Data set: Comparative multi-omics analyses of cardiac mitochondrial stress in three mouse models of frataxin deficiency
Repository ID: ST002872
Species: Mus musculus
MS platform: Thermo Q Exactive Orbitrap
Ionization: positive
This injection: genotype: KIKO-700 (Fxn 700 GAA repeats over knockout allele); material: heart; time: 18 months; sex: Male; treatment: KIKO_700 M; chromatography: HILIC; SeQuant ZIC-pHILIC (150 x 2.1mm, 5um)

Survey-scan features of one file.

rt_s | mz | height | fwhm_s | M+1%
695 | 296.086 | 4.3e4 | 6 | -
695 | 207.124 | 4.2e4 | 34 | -
696 | 274.069 | 3.9e5 | 15 | -
696 | 261.156 | 2.4e5 | 14 | -
696 | 285.120 | 1.3e5 | 21 | -
696 | 157.134 | 6.1e4 | 383 | -
696 | 422.127 | 4.9e4 | 10 | -
696 | 798.163 | 4.6e4 | 7 | -
696 | 758.222 | 4.4e4 | 46 | 73
696 | 149.081 | 4.3e4 | 23 | -
696 | 225.196 | 3.7e4 | 391 | -
696 | 85.346 | 2.7e4 | 7 | -
697 | 148.081 | 2.4e5 | 6 | -
697 | 512.101 | 9.6e4 | 14 | -
697 | 184.070 | 7.7e4 | 7 | -
697 | 776.183 | 6.4e4 | 10 | -
697 | 167.093 | 4.9e4 | 63 | -
697 | 158.165 | 4.7e4 | 25 | -
697 | 212.085 | 3.9e4 | 18 | -
697 | 165.103 | 3.5e4 | 11 | -
697 | 178.050 | 3.4e4 | 28 | -
697 | 158.118 | 3.3e4 | 100 | -
697 | 179.082 | 3.3e4 | 32 | -
698 | 259.152 | 3.2e5 | 16 | -
698 | 319.045 | 1.4e5 | 7 | -
698 | 337.561 | 7.1e4 | 6 | -
698 | 836.179 | 4.8e4 | 9 | -
698 | 98.060 | 4.5e4 | 133 | -
698 | 234.088 | 4.0e4 | 9 | -
698 | 246.120 | 3.1e4 | 9 | -
698 | 207.079 | 2.8e4 | 10 | -
700 | 442.186 | 9.6e4 | 14 | -
700 | 303.068 | 8.3e4 | 7 | -
700 | 325.050 | 4.3e4 | 6 | -
700 | 122.086 | 3.8e4 | 11 | -
701 | 347.229 | 1.6e5 | 15 | 17
701 | 421.113 | 9.4e4 | 9 | -
701 | 452.083 | 5.4e4 | 8 | -
701 | 281.099 | 5.3e4 | 10 | -
701 | 212.087 | 3.3e4 | 9 | -
